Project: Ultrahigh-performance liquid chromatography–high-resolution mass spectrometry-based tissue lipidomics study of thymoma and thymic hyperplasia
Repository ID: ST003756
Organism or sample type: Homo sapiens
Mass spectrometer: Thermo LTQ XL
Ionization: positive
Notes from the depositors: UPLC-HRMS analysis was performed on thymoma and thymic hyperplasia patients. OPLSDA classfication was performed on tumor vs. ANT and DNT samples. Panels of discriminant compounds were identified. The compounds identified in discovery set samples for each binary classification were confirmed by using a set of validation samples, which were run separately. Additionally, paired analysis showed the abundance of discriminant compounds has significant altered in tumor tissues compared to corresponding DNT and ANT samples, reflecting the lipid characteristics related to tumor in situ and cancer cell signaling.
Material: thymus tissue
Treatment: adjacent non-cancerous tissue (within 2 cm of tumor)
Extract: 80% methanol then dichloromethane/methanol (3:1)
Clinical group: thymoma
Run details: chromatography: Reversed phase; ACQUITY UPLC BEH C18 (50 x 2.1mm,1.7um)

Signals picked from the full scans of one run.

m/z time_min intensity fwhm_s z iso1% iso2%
740.263 10.19 1.3e4 12 1 56 25
812.580 10.19 4.4e3 19 - - -
171.303 10.19 4.1e3 16 - - -
198.671 10.19 3.9e3 20 - - -
748.582 10.20 5.8e4 16 1 32 -
685.222 10.20 3.0e4 10 1 45 21
686.220 10.20 2.5e4 8 1 25 -
766.533 10.20 6.2e3 20 1 43 -
171.053 10.20 5.6e3 17 - - -
273.493 10.20 5.5e3 9 - - -
685.147 10.20 5.5e3 12 - - -
948.491 10.20 3.3e3 19 1 47 -
196.778 10.22 8.2e3 3 - - -
684.233 10.24 2.6e4 15 1 71 53
684.263 10.24 8.8e3 10 1 46 27
792.562 10.24 7.1e3 26 - - -
747.560 10.24 6.2e3 15 - - -
685.262 10.24 5.6e3 13 1 59 -
860.518 10.24 3.9e3 11 - - -
603.496 10.24 3.3e3 24 - - -
113.107 10.25 7.2e4 14 - - -
745.618 10.25 1.5e4 17 1 41 -
815.621 10.25 1.1e4 18 - - -
685.176 10.25 1.1e4 13 - - -
684.165 10.25 1.0e4 14 1 66 43
684.147 10.25 8.2e3 16 - - -
686.174 10.25 8.1e3 14 - - -
198.676 10.25 5.8e3 7 - - -
742.260 10.25 5.2e3 11 1 45 -
750.587 10.25 5.2e3 19 - - -
684.107 10.25 3.9e3 19 - - -
429.278 10.25 3.3e3 12 - - -
196.783 10.27 9.3e3 16 - - -
198.678 10.27 4.9e3 16 - - -
684.282 10.27 4.4e3 15 - - -
684.117 10.27 4.2e3 16 - - -
125.985 10.29 3.4e3 12 - - -
838.628 10.31 8.8e3 29 1 59 -
688.214 10.34 5.3e3 10 - - -
774.599 10.38 7.7e4 17 1 38 8
824.612 10.39 3.5e3 14 - - -
802.629 10.45 4.7e3 18 1 60 -
550.626 10.49 5.9e3 41 - - -
184.180 10.50 7.7e3 90 - - -
715.603 10.50 4.2e3 14 - - -
196.784 10.52 5.8e3 13 - - -
778.571 10.54 8.4e3 18 - - -
586.538 10.54 3.9e3 14 - - -
746.570 10.54 3.4e3 8 1 37 -
198.670 10.58 3.9e3 8 - - -
662.570 10.60 2.0e4 14 1 37 8
196.785 10.60 5.8e3 17 - - -
779.574 10.60 3.3e3 20 - - -
145.169 10.61 7.5e4 54 - - -
634.538 10.61 1.4e4 15 - - -
734.566 10.61 1.4e4 23 1 44 -
822.633 10.61 7.0e3 19 - - -
749.611 10.61 4.3e3 23 - - -
754.571 10.67 1.1e4 15 1 42 16
502.290 10.67 7.3e3 18 - - -
635.541 10.67 5.8e3 15 - - -
186.148 10.67 4.3e3 30 - - -
796.619 10.69 7.1e4 18 1 39 10
660.554 10.72 2.7e4 17 - - -
612.554 10.74 3.7e4 16 1 29 7
688.585 10.74 3.5e4 17 1 51 10
584.522 10.74 1.8e4 12 1 27 -
810.596 10.74 5.7e3 11 1 45 -
480.306 10.74 3.6e3 18 - - -
198.679 10.76 3.9e3 8 - - -
661.557 10.78 9.9e3 14 - - -
965.783 10.78 3.4e3 22 - - -
772.619 10.80 4.3e4 19 - - -
686.568 10.80 6.2e3 17 1 51 -
794.567 10.82 5.3e4 13 1 32 8
714.600 10.82 8.3e3 16 - - -
116.106 10.85 1.5e4 129 - - -
796.586 10.85 3.6e3 9 - - -
964.777 10.87 3.9e3 41 - - -
126.054 10.89 8.7e3 58 - - -
848.649 10.91 3.3e3 19 - - -
113.107 10.95 6.5e4 16 - - -
800.613 10.95 1.1e4 18 1 51 16
133.104 10.95 3.3e3 28 - - -
116.143 10.98 4.0e4 112 - - -
752.555 10.98 1.1e4 19 1 51 -
702.540 11.00 4.7e3 15 - - -
116.143 11.04 4.1e4 82 - - -
117.138 11.04 3.2e4 304 - - -
595.611 11.06 7.3e3 15 - - -
550.553 11.10 2.4e4 12 1 24 -
115.122 11.12 5.0e4 106 - - -
104.106 11.12 2.4e4 271 - - -
732.551 11.13 6.0e3 17 1 46 -
798.634 11.15 4.1e3 24 - - -
948.783 11.17 4.6e3 32 - - -
218.211 11.17 3.3e3 9 - - -
109.075 11.21 6.2e3 52 - - -
122.096 11.23 6.9e3 107 - - -
772.619 11.27 6.0e4 18 1 41 10
760.583 11.29 2.9e4 17 1 37 7
615.493 11.29 1.6e4 13 1 35 -
631.467 11.29 6.0e3 17 1 39 -
663.474 11.30 6.0e3 12 1 41 -
478.290 11.30 4.6e3 16 1 33 -
158.117 11.30 4.3e3 38 - - -
196.782 11.34 5.9e3 12 - - -
638.552 11.34 3.4e3 12 1 46 -
111.091 11.40 4.9e4 156 - - -
920.751 11.40 3.9e3 50 - - -
601.511 11.40 3.9e3 12 - - -
113.107 11.42 6.1e4 38 - - -
667.594 11.42 7.6e3 16 - - -
642.512 11.42 6.8e3 16 - - -
636.578 11.42 6.0e3 7 - - -
689.490 11.42 5.4e3 18 1 44 -
664.610 11.42 4.6e3 17 - - -
664.567 11.42 4.6e3 18 - - -
657.483 11.45 8.5e3 13 1 51 -
641.509 11.47 1.8e4 17 - - -
704.555 11.49 6.5e3 21 1 40 -
636.532 11.51 6.0e3 14 1 39 -
780.586 11.51 4.2e3 17 1 63 -
636.583 11.53 5.2e3 13 - - -
692.616 11.53 3.5e3 19 1 65 -
754.572 11.55 1.8e4 15 1 37 15
145.169 11.56 7.3e4 10 - - -
638.558 11.56 1.6e4 9 - - -
688.605 11.56 4.9e3 25 - - -
111.055 11.56 3.7e3 34 - - -
816.667 11.56 3.3e3 29 - - -
728.556 11.58 4.0e3 22 1 54 -
198.666 11.67 3.8e3 23 - - -
612.609 11.69 5.9e3 14 - - -
763.627 11.69 5.3e3 14 - - -
196.784 11.71 5.8e3 3 - - -
566.549 11.73 4.7e4 15 1 28 -
762.631 11.73 8.6e3 24 1 37 -
611.606 11.75 1.1e4 16 - - -
784.579 11.75 4.0e3 17 1 44 -
788.541 11.75 3.6e3 8 - - -
102.125 11.75 3.6e3 6 - - -
947.770 11.76 7.0e3 34 - - -
196.786 11.78 7.2e3 16 - - -
829.597 11.78 5.0e3 15 1 50 -
974.798 11.80 1.3e4 23 1 66 21
789.595 11.80 9.2e3 13 - - -
864.644 11.80 6.2e3 15 1 56 -
662.569 11.82 8.4e3 16 1 41 -
946.767 11.84 1.1e4 35 - - -
881.628 11.84 4.4e3 18 - - -
788.519 11.84 4.0e3 12 - - -
792.624 11.84 3.7e3 23 - - -
146.164 11.84 3.4e3 35 - - -
788.681 11.85 6.4e3 15 1 44 -
944.750 11.85 4.1e3 18 - - -
197.156 11.85 3.8e3 27 - - -
1072.304 11.85 3.3e3 13 1 98 74
904.581 11.87 6.0e3 17 1 47 -
811.597 11.87 4.5e3 15 - - -
273.493 11.89 4.5e3 15 - - -
788.589 11.92 1.4e4 16 1 45 17
810.594 11.92 9.9e3 19 - - -
838.628 11.92 9.6e3 18 1 50 -
196.791 11.92 6.6e3 11 - - -
788.673 11.92 6.5e3 18 1 53 -
972.782 11.92 6.3e3 34 - - -
198.672 11.92 4.0e3 5 - - -
788.652 11.94 1.5e4 20 1 58 16
788.554 11.94 6.8e3 22 1 46 -
788.536 11.94 3.3e3 4 - - -
592.564 11.96 1.3e4 15 1 40 -
196.787 11.98 6.8e3 12 - - -
788.691 11.98 5.5e3 17 1 44 -
122.125 11.98 5.5e3 13 - - -
637.622 11.98 4.9e3 17 - - -
770.567 12.00 5.0e3 17 1 44 -
973.785 12.00 5.0e3 24 - - -
198.668 12.00 4.6e3 27 - - -
970.714 12.01 3.7e3 15 1 52 -
789.645 12.03 6.0e3 5 - - -
643.632 12.05 4.6e3 48 - - -
798.633 12.05 4.1e3 19 1 61 -
734.603 12.07 3.4e3 23 1 49 -
578.585 12.09 2.6e4 16 1 31 8
196.789 12.11 6.1e3 19 - - -
359.370 12.12 4.7e3 30 - - -
815.633 12.16 5.5e4 25 1 22 -
123.055 12.16 4.2e4 175 - - -
273.493 12.16 3.7e3 10 - - -
113.107 12.20 6.3e4 13 1 5 -
730.571 12.20 4.5e3 14 - - -
690.600 12.22 8.9e3 22 - - -
595.583 12.24 5.4e3 15 - - -
240.180 12.26 6.5e3 121 - - -
644.595 12.26 4.2e3 15 - - -
195.122 12.27 1.5e4 141 - - -
186.043 12.27 1.1e4 102 - - -
840.644 12.27 5.2e3 31 1 68 -
594.579 12.29 1.3e4 18 - - -
598.574 12.29 6.7e3 76 - - -
173.201 12.29 4.0e3 32 - - -
691.604 12.29 3.8e3 29 - - -
157.133 12.31 8.0e3 36 - - -
125.070 12.31 4.8e3 32 - - -
646.611 12.35 4.8e4 22 - - -
764.636 12.37 3.6e3 23 1 58 -
647.614 12.43 1.7e4 23 1 23 -
143.154 12.44 1.3e4 119 - - -
198.668 12.44 3.7e3 41 - - -
103.122 12.46 1.7e4 134 - - -
113.107 12.48 6.5e4 10 - - -
196.154 12.48 5.9e3 114 - - -
832.237 12.50 3.5e3 25 - - -
620.596 12.52 5.0e4 17 1 29 5
720.551 12.52 4.2e3 24 1 42 -
1076.830 12.52 3.7e3 17 1 71 -
136.061 12.56 7.1e3 13 - - -
680.579 12.58 3.3e3 18 - - -
151.096 12.62 7.1e3 160 - - -
113.107 12.63 6.2e4 16 - - -
610.621 12.63 4.5e3 14 1 41 -
862.534 12.65 3.5e3 24 - - -
772.582 12.67 1.7e4 32 1 42 -
146.164 12.67 4.1e3 10 - - -
791.624 12.69 5.2e3 22 1 49 -
768.547 12.73 6.6e3 18 1 48 -
113.070 12.75 6.5e3 65 - - -
102.128 12.75 4.9e3 12 - - -
196.788 12.79 5.5e3 8 - - -
796.582 12.79 5.1e3 18 - - -
182.165 12.79 4.4e3 48 - - -
100.075 12.82 4.9e3 22 - - -
756.631 12.82 3.3e3 19 1 67 -
196.783 12.84 6.0e3 8 - - -
123.055 12.86 4.3e4 12 - - -
141.138 12.86 5.3e3 60 - - -
115.122 12.88 4.8e4 14 - - -
111.091 12.88 4.7e4 122 - - -
460.267 12.92 9.5e3 133 - - -
150.112 12.94 7.1e3 127 - - -
175.163 12.94 6.1e3 101 - - -
812.613 12.96 5.4e3 18 1 57 -
824.649 12.98 3.6e3 17 1 46 -
141.113 13.05 1.5e4 107 - - -
125.107 13.07 2.5e4 275 1 5 -
151.096 13.07 9.1e3 31 - - -
139.122 13.09 2.1e4 131 - - -
124.039 13.09 3.7e3 5 - - -
113.107 13.11 6.5e4 26 - - -
716.615 13.11 5.6e3 16 1 47 -
100.111 13.15 2.2e4 260 - - -
761.650 13.15 1.8e4 18 1 44 -
139.049 13.15 3.9e3 64 - - -
799.665 13.17 1.7e4 21 - - -
196.781 13.17 5.1e3 12 - - -
130.158 13.21 2.6e4 275 - - -
272.937 13.23 4.1e3 75 - - -
814.683 13.24 6.2e3 23 - - -
804.667 13.24 3.7e3 37 - - -
758.185 13.28 4.5e3 6 - - -
813.680 13.30 1.2e4 26 - - -
831.691 13.30 9.7e3 22 - - -
384.934 13.32 8.9e3 239 - - -
668.652 13.32 4.3e3 19 1 36 -
168.123 13.34 9.1e3 125 - - -
832.695 13.36 5.3e3 22 - - -
732.611 13.36 4.5e3 13 - - -
809.229 13.37 4.5e3 20 1 77 -
759.269 13.37 3.5e3 21 - - -
789.249 13.39 3.8e4 19 - - -
814.281 13.39 1.2e4 21 - - -
791.245 13.39 4.2e3 19 - - -
758.126 13.39 3.5e3 19 1 74 -
765.218 13.39 3.4e3 11 - - -
758.290 13.41 5.0e3 18 - - -
758.145 13.41 3.6e3 11 - - -
196.782 13.43 6.1e3 9 - - -
759.202 13.45 1.6e4 14 1 76 -
759.248 13.45 1.5e4 12 1 47 40
759.137 13.45 3.4e3 15 - - -
775.655 13.45 3.3e3 28 - - -
790.246 13.47 1.1e4 19 - - -
764.213 13.47 8.6e3 20 1 22 -
759.277 13.47 4.6e3 10 1 70 -
759.159 13.47 4.6e3 20 - - -
198.674 13.47 3.5e3 11 - - -
189.558 13.47 3.5e3 21 - - -
773.649 13.48 2.9e4 24 - - -
758.254 13.48 1.4e4 15 1 67 87
815.282 13.50 8.1e3 19 1 73 30
758.168 13.50 4.7e3 14 1 77 89
758.265 13.52 1.0e4 8 - - -
802.628 13.52 5.8e3 23 - - -
805.675 13.54 4.0e3 24 - - -
774.652 13.56 1.2e4 26 - - -
760.291 13.56 3.6e3 9 - - -
113.107 13.63 6.5e4 15 - - -
198.671 13.67 3.9e3 20 - - -
294.981 13.70 6.0e3 127 - - -
850.664 13.72 4.4e3 21 - - -
801.671 13.74 3.6e3 20 - - -
113.107 13.76 6.4e4 6 - - -
115.122 13.78 4.7e4 47 - - -
111.091 13.78 4.3e4 34 - - -
615.573 13.78 7.5e3 12 - - -
196.784 13.78 5.4e3 8 - - -
799.666 13.80 2.9e4 19 1 51 -
356.351 13.82 3.3e3 16 - - -
530.345 13.85 1.9e4 128 - - -
614.569 13.85 1.8e4 13 - - -
158.117 13.85 4.5e3 21 - - -
198.666 13.85 3.7e3 24 - - -
690.601 13.87 5.2e4 11 1 38 9
586.538 13.87 7.1e3 14 1 38 -
196.781 13.87 6.6e3 16 - - -
374.361 13.87 5.3e3 60 - - -
782.603 13.89 1.8e4 11 1 48 13
818.587 13.89 3.5e3 38 - - -
662.570 13.91 5.4e4 11 1 39 6
765.639 13.91 6.2e3 21 - - -
762.597 13.93 1.3e4 11 1 46 -
617.509 13.93 1.3e4 10 - - -
480.306 13.93 3.8e3 12 - - -
812.613 13.93 3.5e3 10 1 38 -
774.635 13.95 4.8e4 15 1 40 13
792.668 13.95 1.9e4 24 1 59 22
824.649 13.95 8.2e3 11 1 42 -
876.680 13.96 1.2e4 14 1 51 -
764.637 13.96 1.2e4 16 - - -
665.490 13.96 6.3e3 10 1 55 -
633.483 13.96 4.0e3 11 1 46 -
740.616 13.96 3.6e3 12 1 46 -
668.652 13.96 3.5e3 30 - - -
790.652 13.98 8.5e3 17 1 74 -
618.512 13.98 4.3e3 14 - - -
196.783 14.02 6.4e3 9 - - -
924.772 14.02 3.4e3 17 - - -
123.055 14.04 4.5e4 195 - - -
818.683 14.04 1.8e4 20 1 61 15
691.506 14.04 5.9e3 11 1 41 -
659.498 14.04 4.3e3 14 - - -
643.524 14.05 1.4e4 12 1 28 -
385.349 14.05 7.8e3 47 - - -
338.341 14.05 4.0e3 51 - - -
922.767 14.07 1.8e4 22 1 58 -
634.611 14.07 1.3e4 15 1 49 -
761.221 14.07 4.3e3 26 - - -
457.435 14.07 4.2e3 16 - - -
198.668 14.07 4.2e3 18 - - -
820.661 14.07 4.1e3 13 1 53 -
989.816 14.09 4.1e3 42 - - -
976.814 14.11 3.3e4 12 1 60 18
437.344 14.11 1.9e4 40 - - -
790.556 14.11 4.0e3 25 - - -
948.784 14.13 5.7e4 14 1 50 29
516.424 14.13 2.0e4 32 - - -
826.665 14.13 1.0e4 10 1 45 -
920.751 14.13 7.5e3 27 - - -
730.571 14.13 5.2e3 13 - - -
724.606 14.13 4.8e3 54 - - -
416.372 14.13 4.6e3 48 - - -
623.643 14.14 5.6e4 9 1 27 6
828.690 14.14 3.9e3 8 - - -
1108.767 14.16 6.0e3 10 1 73 -
464.371 14.16 6.0e3 38 - - -
664.585 14.18 3.5e4 8 1 41 -
692.616 14.18 2.5e4 7 1 38 -
760.583 14.18 4.5e3 24 - - -
849.680 14.18 3.7e3 6 2 114 -
800.649 14.20 8.6e3 21 1 60 -
1176.353 14.20 3.4e3 4 - - -
974.798 14.22 1.7e4 18 1 62 -
378.999 14.22 7.1e3 15 - - -
531.348 14.22 5.7e3 105 - - -
1146.320 14.22 5.6e3 6 - - -
996.783 14.22 5.0e3 22 1 49 -
844.698 14.22 4.5e3 14 1 74 -
431.382 14.22 3.9e3 74 - - -
850.709 14.22 3.9e3 22 - - -
675.674 14.22 3.5e3 8 - - -
852.680 14.23 1.7e4 8 1 48 -
640.574 14.23 8.9e3 9 - - -
488.392 14.23 7.3e3 36 - - -
1147.322 14.23 6.8e3 6 1 87 -
878.709 14.23 3.3e3 5 - - -
196.780 14.25 9.5e3 24 - - -
630.615 14.25 7.3e3 8 1 57 -
1070.780 14.25 3.8e3 8 - - -
1024.814 14.25 3.8e3 21 - - -
782.650 14.25 3.6e3 18 - - -
813.710 14.27 4.7e4 7 - - -
813.650 14.27 3.6e4 8 1 58 14
813.722 14.27 3.5e4 9 1 53 13
813.638 14.27 2.3e4 4 1 50 -
716.637 14.27 1.8e4 8 1 47 12
813.734 14.27 1.2e4 12 1 63 38
688.606 14.27 9.9e3 9 1 38 -
848.694 14.27 7.6e3 22 1 54 -
825.659 14.27 6.1e3 7 2 139 -
